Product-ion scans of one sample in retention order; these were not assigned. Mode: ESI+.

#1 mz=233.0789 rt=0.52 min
{"peaks": {"86.0978": 20, "87.1017": 5, "90.0633": 4, "94.0380": 6, "102.0540": 4, "105.0407": 5, "116.9843": 5, "133.0163": 7, "134.0434": 6, "134.0651": 4, "157.0532": 6, "166.9480": 5, "168.1297": 6, "176.0613": 9, "178.0666": 6, "181.0153": 4, "186.1136": 4, "186.1267": 5, "186.1480": 15, "190.0166": 5, "191.0213": 4, "209.0651": 6, "211.0186": 4, "214.1122": 7, "214.1384": 5, "214.9639": 4, "216.0954": 4, "233.0796": 100}}

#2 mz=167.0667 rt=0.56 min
{"peaks": {"83.0438": 7, "84.9605": 15, "90.0633": 5, "102.9702": 6, "105.0365": 8, "107.0484": 7, "107.0884": 9, "120.0571": 11, "120.0819": 100, "125.9902": 4, "134.0408": 6, "134.9441": 7, "143.0018": 5, "143.9968": 4, "144.9941": 5, "149.0602": 6, "151.0923": 6, "167.0672": 74}}

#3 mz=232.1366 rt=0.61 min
{"peaks": {"86.0890": 43, "105.0351": 76, "127.0758": 29, "157.0151": 34, "158.0080": 35, "163.0730": 38, "167.0769": 34, "168.1289": 25, "174.1503": 37, "174.9957": 32, "186.1471": 32, "187.1482": 100, "191.0731": 37, "197.0107": 88, "200.0333": 41, "204.0568": 44, "208.9351": 49, "209.0566": 51, "215.0248": 32, "216.0721": 29, "217.0586": 40, "223.0278": 25, "230.0847": 32, "230.1079": 35}}

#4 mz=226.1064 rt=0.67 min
{"peaks": {"82.0739": 10, "105.0329": 17, "116.0706": 6, "120.0803": 8, "123.0679": 14, "127.0747": 6, "128.9876": 10, "131.9868": 8, "138.0698": 9, "152.0420": 8, "152.9388": 6, "153.0877": 8, "154.9341": 7, "162.0920": 8, "163.0075": 6, "163.0377": 7, "169.0947": 11, "179.0003": 15, "179.0539": 9, "181.0489": 7, "185.9689": 8, "204.1024": 8, "207.1476": 13, "207.1752": 9, "208.0923": 7, "209.1519": 7, "217.0394": 6, "226.1050": 100}}

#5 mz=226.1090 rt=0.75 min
{"peaks": {"81.0322": 8, "84.0436": 6, "89.0584": 7, "95.0872": 5, "101.0611": 4, "105.0340": 14, "123.1176": 5, "125.0474": 5, "129.9953": 5, "133.0189": 7, "133.0476": 5, "149.0646": 9, "158.1147": 7, "161.1013": 7, "161.9692": 5, "166.0814": 7, "166.9544": 6, "179.0609": 9, "181.0883": 6, "183.0832": 5, "191.0865": 5, "195.0389": 5, "197.0887": 6, "207.1169": 5, "208.0890": 6, "209.0708": 6, "209.0940": 7, "226.1068": 100}}

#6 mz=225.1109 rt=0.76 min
{"peaks": {"82.0639": 10, "95.0484": 16, "126.0537": 37, "138.0578": 13, "139.0796": 12, "140.0989": 14, "141.0693": 15, "150.9842": 9, "157.0430": 11, "160.1094": 9, "163.9427": 9, "170.9211": 7, "178.0893": 13, "200.9765": 10, "202.1151": 9, "207.1356": 17, "208.1044": 10, "209.0689": 8, "209.1332": 13, "220.9171": 7, "223.0730": 9, "225.1089": 100}}

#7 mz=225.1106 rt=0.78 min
{"peaks": {"95.0858": 26, "99.0355": 18, "102.0611": 21, "105.0476": 30, "109.0996": 15, "111.1154": 20, "112.0500": 15, "123.0521": 20, "123.0694": 18, "126.0581": 21, "130.0477": 17, "147.0898": 22, "152.0411": 20, "159.9691": 35, "167.0782": 37, "176.9881": 17, "177.9619": 18, "180.0340": 27, "185.0038": 18, "190.0025": 21, "195.1207": 18, "197.0859": 17, "200.9587": 16, "206.0856": 17, "207.0772": 26, "208.0999": 35, "212.9819": 17, "225.1101": 100}}

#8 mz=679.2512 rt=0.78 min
{"peaks": {"85.0311": 4, "128.0428": 2, "149.0589": 3, "171.0214": 3, "179.0048": 5, "213.0436": 3, "224.0764": 3, "271.0395": 3, "302.9278": 2, "337.0456": 2, "337.1048": 59, "338.1146": 10, "365.1371": 100, "366.1413": 20, "366.9077": 3, "367.0562": 3, "367.1374": 5, "397.8920": 2, "450.1125": 3, "467.0449": 3, "474.9881": 3, "491.9494": 3, "498.0101": 2, "515.0397": 2, "518.9023": 2, "565.1573": 2, "569.6373": 3, "597.9438": 3}}

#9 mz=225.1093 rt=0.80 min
{"peaks": {"98.0613": 8, "105.0354": 7, "106.0352": 13, "122.0394": 7, "126.0574": 25, "167.0730": 10, "168.0444": 10, "177.9841": 12, "181.1454": 9, "184.9745": 16, "185.0134": 10, "187.0549": 11, "197.0539": 13, "199.0275": 8, "203.0227": 23, "206.0745": 9, "207.1353": 10, "213.9853": 12, "221.0290": 8, "225.1075": 100}}

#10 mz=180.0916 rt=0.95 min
{"peaks": {"96.8958": 13, "105.0376": 16, "107.0880": 6, "127.0071": 8, "135.0549": 11, "151.0682": 8, "152.9511": 9, "162.0802": 12, "164.0605": 5, "171.0845": 100, "180.0916": 43}}

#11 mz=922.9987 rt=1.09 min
{"peaks": {"175.9864": 6, "229.9195": 7, "245.9381": 5, "247.9321": 16, "248.9147": 4, "250.9171": 5, "256.9694": 4, "268.9208": 4, "319.9327": 6, "321.9308": 12, "339.9409": 4, "341.9385": 6, "431.9547": 5, "433.9427": 5, "451.9507": 4, "453.9509": 9, "543.9584": 9, "545.9531": 7, "563.9651": 4, "565.9642": 20, "566.9571": 5, "657.9615": 5, "675.9839": 5, "677.9769": 36, "678.9670": 6, "789.9905": 54, "790.9913": 11, "923.0112": 100}}

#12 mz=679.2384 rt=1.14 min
{"peaks": {"181.0844": 3, "182.0815": 5, "183.1013": 3, "235.9396": 4, "245.0693": 4, "279.1453": 5, "306.8646": 4, "320.0511": 4, "325.0440": 3, "336.9503": 3, "337.1073": 62, "338.1067": 20, "347.1783": 3, "352.8918": 3, "353.1717": 3, "365.1345": 100, "366.1397": 23, "370.1016": 3, "405.9474": 3, "409.8907": 4, "436.4907": 4, "439.9512": 4, "465.0851": 4, "472.4545": 4, "475.0367": 3, "535.1830": 3, "562.0002": 7, "584.0196": 4}}

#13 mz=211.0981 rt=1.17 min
{"peaks": {"105.0333": 42, "121.0668": 10, "124.0469": 7, "136.1129": 9, "143.9871": 9, "146.0980": 7, "149.0369": 8, "149.0593": 100, "151.0960": 11, "152.0820": 9, "166.0411": 11, "184.1205": 8, "186.9728": 11, "193.0891": 6, "193.1237": 8, "195.1108": 10, "199.0427": 7, "202.0352": 8}}

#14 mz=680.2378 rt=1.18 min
{"peaks": {"249.9321": 3, "293.9167": 3, "337.0384": 4, "337.1024": 58, "338.1054": 12, "356.9924": 3, "365.0543": 3, "365.1375": 100, "365.8785": 3, "366.1398": 22, "367.1452": 9, "391.0884": 3, "393.1446": 4, "431.2389": 3, "437.9119": 3, "456.1047": 4, "458.9375": 3, "465.0307": 3, "470.0247": 3, "498.0377": 3, "520.8297": 3, "528.8433": 3, "548.3147": 3, "556.9691": 3, "565.8730": 3, "579.7562": 3, "598.6261": 3, "645.8593": 4}}

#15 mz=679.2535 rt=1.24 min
{"peaks": {"139.9875": 3, "150.0652": 4, "222.0025": 2, "222.0531": 3, "283.0104": 3, "301.9052": 4, "301.9856": 3, "310.9099": 3, "337.0667": 3, "337.1074": 55, "337.9697": 3, "338.1068": 15, "362.9876": 2, "363.1059": 2, "364.1776": 2, "365.1345": 100, "366.1389": 26, "367.9550": 3, "385.0404": 4, "391.1317": 3, "412.8639": 3, "447.4948": 2, "464.9490": 3, "504.8210": 3, "520.9803": 3, "599.1258": 3, "599.4567": 4, "618.0432": 4}}

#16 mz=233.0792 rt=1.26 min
{"peaks": {"100.9901": 5, "105.0350": 20, "115.9545": 6, "158.0760": 5, "179.0021": 11, "187.0785": 7, "197.0139": 9, "199.0948": 4, "207.0659": 7, "211.9425": 5, "215.0265": 5, "215.0906": 4, "216.0262": 5, "217.0276": 7, "218.0190": 5, "218.0688": 8, "223.1155": 7, "224.0753": 6, "233.0760": 100}}

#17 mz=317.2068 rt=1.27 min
{"peaks": {"105.0337": 13, "106.0355": 3, "149.0607": 100, "150.0632": 17, "151.0664": 4, "269.0813": 2, "297.1164": 2, "317.2032": 8}}

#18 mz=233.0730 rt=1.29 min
{"peaks": {"91.0561": 30, "105.0342": 80, "109.1096": 36, "143.9867": 28, "153.0243": 27, "169.0005": 38, "175.0836": 46, "181.0315": 26, "183.0626": 27, "196.1114": 31, "197.0021": 26, "209.0659": 100, "215.0275": 61, "215.0630": 72, "218.0852": 36, "222.9927": 19, "227.0654": 24, "229.0262": 21}}

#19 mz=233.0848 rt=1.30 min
{"peaks": {"135.0608": 44, "144.9596": 60, "145.0612": 31, "161.0976": 65, "176.9995": 44, "179.0179": 62, "197.0118": 33, "199.0412": 29, "203.0507": 35, "209.0657": 100, "215.0273": 82, "216.0754": 29, "218.0649": 60}}

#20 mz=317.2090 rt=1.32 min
{"peaks": {"105.0327": 10, "149.0337": 3, "149.0600": 100, "150.0306": 3, "150.0641": 19, "172.1369": 4, "315.1584": 3}}

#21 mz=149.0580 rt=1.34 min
{"peaks": {"77.0323": 2, "105.0323": 28, "113.9659": 2, "117.0395": 2, "121.0416": 2, "130.0550": 3, "132.0003": 2, "133.1013": 2, "149.0599": 100}}

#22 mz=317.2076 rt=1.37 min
{"peaks": {"95.0483": 2, "105.0344": 13, "106.0383": 2, "149.0273": 4, "149.0605": 100, "150.0638": 30, "151.0476": 2, "151.0678": 2, "172.1339": 10, "173.1366": 4, "217.1581": 3, "231.0477": 2, "292.9615": 2, "315.2391": 2, "317.2115": 11}}

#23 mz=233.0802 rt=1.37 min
{"peaks": {"84.9656": 5, "102.0552": 4, "105.0292": 12, "140.9845": 4, "149.0610": 4, "160.9982": 4, "161.0270": 3, "168.9353": 4, "177.9791": 6, "179.0128": 4, "181.1183": 4, "186.1131": 3, "200.0593": 4, "209.0641": 17, "215.0872": 4, "218.0709": 7, "222.0260": 5, "233.0782": 100}}

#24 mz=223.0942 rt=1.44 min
{"peaks": {"95.0496": 5, "105.0223": 12, "113.1321": 7, "123.0392": 6, "124.9377": 5, "126.0513": 4, "150.1053": 6, "159.9504": 5, "177.9390": 4, "188.9782": 6, "210.0492": 6, "223.0960": 100}}

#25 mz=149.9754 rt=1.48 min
{"peaks": {"77.0377": 8, "84.9597": 18, "90.9764": 11, "99.0008": 8, "105.0335": 91, "106.0407": 10, "116.0032": 13, "122.0210": 18, "129.0399": 13, "132.0032": 36, "133.0643": 8, "138.0406": 14, "140.9513": 9, "149.9774": 100}}

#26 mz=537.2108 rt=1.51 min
{"peaks": {"105.0295": 2, "212.0560": 5, "221.0771": 4, "223.0950": 5, "225.1080": 21, "227.0049": 3, "261.0274": 3, "277.0844": 3, "278.8794": 3, "337.1019": 100, "338.1078": 20, "338.2156": 3, "355.1064": 3, "356.0980": 3, "356.8903": 3, "358.0440": 3, "366.9423": 3, "373.0715": 3, "399.0509": 3, "416.4623": 4, "422.0958": 3, "424.8190": 3, "440.7188": 3, "462.0833": 3, "464.8098": 4, "469.8221": 3, "491.9697": 3, "520.0181": 5}}

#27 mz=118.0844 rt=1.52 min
{"peaks": {"92.0343": 10, "108.9591": 5, "116.0259": 6, "118.0859": 100}}

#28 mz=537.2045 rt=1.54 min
{"peaks": {"141.0458": 2, "149.0582": 2, "225.1088": 14, "230.0830": 2, "245.0684": 3, "265.1830": 3, "314.0611": 2, "315.0536": 3, "326.1989": 2, "333.0227": 3, "337.1054": 100, "337.1881": 2, "338.1092": 17, "356.0713": 3, "369.1938": 3, "431.1212": 2, "434.0689": 3, "437.1205": 2, "452.5177": 3, "476.9450": 2, "498.7149": 3, "519.4988": 3}}

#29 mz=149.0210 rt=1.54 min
{"peaks": {"77.0390": 10, "88.0115": 6, "105.0342": 100, "105.9899": 13, "116.0657": 6, "126.9751": 13, "132.0060": 5, "138.0461": 13, "149.0241": 52}}

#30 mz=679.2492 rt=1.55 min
{"peaks": {"139.0384": 3, "142.0673": 3, "203.0909": 4, "220.0673": 2, "236.1373": 3, "241.0773": 3, "261.0653": 2, "296.0951": 2, "315.0760": 3, "337.1046": 59, "338.0986": 8, "354.0784": 3, "365.1361": 100, "366.1402": 30, "367.1308": 5, "419.0606": 3, "424.9037": 3, "432.9033": 3, "440.8885": 3, "471.9704": 2, "475.0986": 4, "481.0529": 3, "485.3323": 4, "527.9670": 3, "568.8354": 3, "591.0284": 3, "597.9149": 3, "676.2289": 3}}

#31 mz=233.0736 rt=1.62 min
{"peaks": {"95.0486": 5, "95.0844": 4, "105.0329": 22, "106.0368": 6, "115.0864": 6, "127.0774": 6, "132.1031": 5, "133.0187": 3, "150.1465": 8, "152.9341": 3, "158.9325": 4, "170.0396": 5, "181.0898": 5, "197.0094": 4, "205.0311": 4, "207.0491": 6, "209.0675": 17, "215.0228": 6, "215.0514": 4, "233.0762": 100}}

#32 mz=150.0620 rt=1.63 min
{"peaks": {"77.0358": 15, "88.0106": 25, "105.0344": 96, "106.0433": 23, "109.1016": 14, "131.9851": 21, "133.0631": 26, "147.0482": 21, "148.0573": 33, "150.0646": 100}}

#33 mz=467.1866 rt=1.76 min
{"peaks": {"85.0295": 7, "167.0814": 6, "180.0202": 11, "198.1265": 7, "229.0284": 8, "235.0240": 7, "257.0875": 6, "262.0480": 7, "267.1599": 6, "272.0356": 6, "278.1008": 7, "281.1061": 10, "283.0226": 6, "284.0547": 8, "287.1275": 12, "303.0339": 6, "308.1305": 9, "310.1136": 7, "313.0761": 7, "315.0145": 6, "350.0977": 6, "360.0823": 9, "370.9050": 6, "372.1010": 7, "449.1039": 6, "449.1913": 7, "451.7882": 9, "467.1903": 100}}

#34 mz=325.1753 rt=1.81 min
{"peaks": {"101.9856": 5, "129.0568": 7, "131.0531": 5, "139.0394": 7, "143.1134": 7, "151.0387": 5, "166.8536": 5, "173.0042": 6, "175.8468": 8, "187.0436": 5, "189.1070": 11, "206.1141": 6, "207.1130": 33, "208.0900": 5, "221.1210": 6, "225.0778": 9, "225.1255": 7, "229.0882": 7, "243.0143": 7, "250.0419": 7, "252.9931": 5, "253.0748": 6, "257.1386": 6, "259.0871": 5, "265.0498": 5, "305.1389": 6, "307.1625": 5, "325.1747": 100}}

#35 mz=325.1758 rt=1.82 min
{"peaks": {"84.8850": 4, "85.1001": 6, "98.9754": 4, "105.0303": 4, "109.0317": 4, "119.0593": 4, "146.0626": 7, "167.1432": 4, "168.0627": 5, "171.0927": 5, "172.9635": 8, "175.0171": 4, "177.0268": 5, "180.1010": 5, "187.0071": 5, "207.1099": 8, "208.1150": 5, "212.0710": 5, "216.0878": 6, "225.1380": 5, "234.1467": 4, "241.0449": 4, "260.0702": 5, "263.9063": 4, "285.0480": 4, "296.9747": 5, "323.1594": 17, "325.1767": 100}}

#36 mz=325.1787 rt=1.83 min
{"peaks": {"97.0281": 4, "112.0459": 2, "161.0996": 3, "174.0603": 3, "174.0765": 4, "182.0948": 4, "187.1165": 5, "188.0406": 3, "207.0766": 5, "207.1108": 16, "215.0688": 3, "230.0628": 3, "241.9976": 3, "253.1647": 5, "259.0975": 6, "261.0685": 3, "265.0664": 3, "268.0977": 6, "271.0294": 5, "276.8304": 3, "277.1281": 3, "285.2818": 3, "303.0778": 4, "305.1271": 3, "305.1503": 4, "307.0800": 4, "323.1331": 3, "325.1763": 100}}

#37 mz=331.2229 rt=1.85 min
{"peaks": {"89.0566": 2, "105.0320": 6, "111.1260": 4, "123.0690": 2, "137.0613": 3, "146.0567": 2, "147.0770": 2, "149.0602": 100, "161.0501": 2, "183.0878": 2, "185.1211": 2, "186.1501": 30, "215.0231": 4, "226.1255": 2, "278.0752": 2, "294.1371": 2, "315.1204": 2, "329.2050": 3, "329.2545": 2, "331.2251": 27}}

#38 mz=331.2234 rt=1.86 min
{"peaks": {"86.0983": 6, "101.0604": 4, "105.0326": 7, "149.0597": 100, "149.9485": 2, "150.0656": 6, "168.1441": 5, "181.0385": 2, "186.1466": 14, "187.0933": 2, "192.9040": 3, "194.9058": 2, "197.0973": 2, "197.1257": 2, "201.0511": 4, "203.1389": 3, "215.0230": 3, "218.0924": 2, "220.1079": 2, "232.0426": 2, "256.0584": 2, "265.0990": 3, "288.0931": 2, "308.9354": 3, "311.1134": 3, "312.8300": 3, "314.7633": 2, "329.1436": 2}}

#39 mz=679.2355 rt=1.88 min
{"peaks": {"143.0722": 4, "183.1005": 4, "184.0735": 4, "211.0640": 4, "227.9867": 4, "243.0993": 3, "281.0959": 3, "333.0608": 4, "334.8062": 3, "336.9533": 3, "337.0529": 9, "337.1049": 85, "338.1057": 16, "350.0937": 4, "365.1368": 100, "366.1385": 57, "367.1422": 6, "385.8836": 4, "463.6598": 4, "469.1140": 4, "481.5336": 3, "537.1530": 3, "583.0988": 6, "597.9472": 3, "638.0448": 3, "640.1091": 4, "651.3163": 3, "677.2728": 4}}

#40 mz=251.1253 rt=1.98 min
{"peaks": {"120.0804": 4, "131.0841": 3, "134.0120": 4, "138.1027": 5, "151.0862": 4, "153.0705": 4, "168.0533": 5, "171.0729": 4, "180.9868": 4, "185.0082": 4, "189.0548": 3, "191.0696": 5, "191.1049": 4, "197.0958": 3, "201.0650": 5, "205.0970": 4, "209.0367": 3, "234.0418": 5, "234.1150": 8, "241.2605": 4, "248.0082": 3, "249.1009": 5, "251.1251": 100}}

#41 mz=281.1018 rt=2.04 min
{"peaks": {"97.0679": 7, "98.9800": 7, "110.9746": 15, "116.9851": 8, "140.9894": 7, "153.0472": 9, "154.0619": 11, "159.0001": 7, "163.0368": 6, "169.0480": 16, "170.0582": 11, "177.0146": 6, "179.0171": 7, "185.0803": 32, "186.0843": 9, "191.0669": 7, "203.0196": 6, "207.0639": 7, "209.0404": 6, "209.0847": 8, "223.0547": 34, "232.0635": 11, "232.2671": 6, "253.1255": 7, "259.0631": 42, "263.0936": 14, "268.0727": 100, "277.0766": 28}}

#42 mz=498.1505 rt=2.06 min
{"peaks": {"87.0436": 5, "115.0328": 8, "125.0605": 6, "133.0505": 22, "153.0535": 12, "154.0643": 6, "170.0603": 9, "175.0488": 5, "182.0551": 6, "185.0810": 100, "186.0840": 15, "197.0805": 10, "209.0764": 13, "219.0008": 4, "221.0824": 5, "227.0900": 23, "251.1093": 5, "259.0681": 8, "263.0830": 5, "265.0373": 5, "281.1031": 15, "299.1183": 10, "317.0806": 6, "317.1262": 7, "337.0962": 5, "347.1358": 6, "453.1300": 5, "498.1487": 58}}

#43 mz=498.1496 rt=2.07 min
{"peaks": {"115.0402": 15, "133.0500": 20, "153.0535": 27, "185.0804": 100, "194.0625": 8, "197.0787": 18, "225.0876": 7, "227.0895": 11, "228.0926": 10, "251.1247": 12, "267.0778": 8, "281.0948": 14, "283.7748": 7, "299.0885": 7, "299.1160": 13, "311.1134": 11, "316.9232": 7, "317.1184": 9, "340.0865": 8, "347.1328": 12, "351.1068": 19, "381.1016": 8, "445.1041": 10, "447.1240": 8, "464.1370": 7, "471.1274": 7, "496.2036": 9, "498.1512": 29}}

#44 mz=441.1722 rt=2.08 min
{"peaks": {"109.0321": 6, "111.0095": 4, "113.0328": 4, "122.0766": 6, "124.0398": 5, "163.0671": 4, "182.0538": 4, "185.0436": 7, "188.0768": 7, "201.0405": 5, "219.1043": 5, "229.0619": 4, "233.0761": 7, "255.1152": 4, "259.1122": 7, "265.0927": 4, "268.0625": 5, "282.0734": 5, "287.0191": 6, "290.1109": 4, "299.1217": 4, "317.0283": 5, "337.1096": 6, "398.1693": 4, "426.1451": 6, "438.2621": 5, "439.2285": 8, "441.1747": 100}}

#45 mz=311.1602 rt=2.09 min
{"peaks": {"83.0518": 7, "105.0332": 6, "126.0620": 6, "134.1040": 6, "135.0321": 6, "135.0517": 5, "140.1065": 6, "141.0544": 6, "149.0399": 6, "149.0660": 15, "153.0452": 5, "156.9402": 6, "163.0747": 8, "169.0386": 7, "179.0845": 5, "190.9957": 7, "193.1008": 9, "194.1116": 6, "195.0721": 6, "197.1296": 12, "211.1112": 17, "236.9937": 6, "265.2518": 6, "285.1748": 6, "299.1534": 6, "309.1260": 10, "309.1859": 21, "311.1595": 100}}

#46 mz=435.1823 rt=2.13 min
{"peaks": {"101.0598": 7, "105.0123": 9, "127.0362": 18, "145.0376": 8, "153.0213": 7, "167.0705": 8, "181.0492": 10, "183.1323": 7, "203.0625": 8, "213.0162": 12, "215.1778": 10, "229.0712": 8, "233.0822": 13, "247.0667": 10, "267.1238": 8, "268.0974": 13, "291.1187": 7, "296.1094": 7, "305.0725": 15, "318.1489": 12, "319.0428": 9, "352.0946": 8, "357.1691": 8, "366.6624": 7, "385.7045": 7, "387.0440": 7, "433.1486": 8, "435.1815": 100}}

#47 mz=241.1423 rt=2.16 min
{"peaks": {"83.0501": 3, "85.0292": 6, "86.0945": 5, "93.0684": 4, "105.0335": 3, "122.0051": 3, "123.1192": 5, "134.1035": 3, "138.0238": 3, "152.1090": 5, "165.0941": 4, "177.0961": 4, "179.0681": 4, "183.0686": 3, "183.1004": 6, "191.0188": 4, "192.0628": 3, "193.1270": 5, "197.1255": 4, "199.0201": 4, "200.1506": 4, "205.0906": 7, "205.1212": 3, "212.0914": 5, "213.1230": 3, "216.9801": 4, "223.1410": 7, "241.1442": 100}}

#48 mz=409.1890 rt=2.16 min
{"peaks": {"99.0440": 4, "103.0387": 3, "125.1009": 4, "171.1026": 4, "202.0621": 4, "205.1654": 3, "210.0305": 5, "214.0531": 4, "218.0830": 4, "219.1073": 5, "223.1135": 4, "237.1606": 4, "254.1005": 4, "260.1153": 4, "278.1594": 8, "279.0602": 5, "307.0910": 3, "311.0677": 4, "325.1612": 4, "355.0716": 3, "361.0037": 4, "361.1295": 3, "362.1268": 3, "391.1890": 24, "392.1991": 8, "404.7697": 3, "407.1832": 5, "409.1859": 100}}

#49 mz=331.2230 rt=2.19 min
{"peaks": {"86.0975": 2, "89.0546": 2, "93.0700": 2, "105.0329": 8, "112.0767": 3, "132.1048": 3, "137.0576": 2, "141.0007": 2, "142.0776": 2, "149.0608": 100, "150.0601": 7, "154.1047": 2, "172.1333": 37, "173.1344": 3, "181.1248": 3, "241.0975": 2, "246.0567": 3, "274.1819": 2, "297.1087": 2, "306.1150": 3, "311.0453": 2, "329.0887": 3, "329.2024": 3}}

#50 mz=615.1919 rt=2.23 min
{"peaks": {"133.0299": 3, "189.0918": 5, "233.0516": 3, "265.0940": 4, "276.0870": 3, "276.9675": 3, "277.1080": 3, "283.1457": 3, "288.1757": 3, "291.0480": 3, "291.1082": 3, "301.0753": 15, "337.1048": 100, "338.1087": 19, "339.1066": 7, "355.1060": 3, "357.1665": 3, "405.1803": 4, "419.1700": 3, "437.1842": 3, "485.1043": 3, "518.1447": 3, "524.6649": 3, "529.1522": 3, "534.6288": 5, "574.2793": 3, "597.1826": 3, "613.2800": 5}}

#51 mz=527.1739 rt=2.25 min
{"peaks": {"123.0800": 9, "149.0581": 7, "163.0292": 8, "220.0589": 7, "222.0903": 7, "232.1384": 7, "243.1026": 7, "249.1074": 7, "253.0259": 7, "261.0608": 7, "267.0526": 9, "281.1431": 8, "303.3350": 13, "337.1002": 19, "338.0985": 16, "349.1064": 9, "351.1628": 7, "354.2073": 8, "366.1092": 8, "407.0868": 8, "419.1135": 13, "425.2054": 7, "465.1806": 7, "468.1160": 7, "473.5343": 9, "525.1880": 9, "525.2838": 8, "527.1720": 100}}

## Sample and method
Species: Homo sapiens
Instrument: maXis
Preparation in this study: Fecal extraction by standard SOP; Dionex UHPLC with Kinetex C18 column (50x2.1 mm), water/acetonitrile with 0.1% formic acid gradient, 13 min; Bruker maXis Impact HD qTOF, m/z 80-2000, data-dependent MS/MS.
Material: feces
Title: Danone fermentation study
Tags: fecal, fermentation, fermented foods
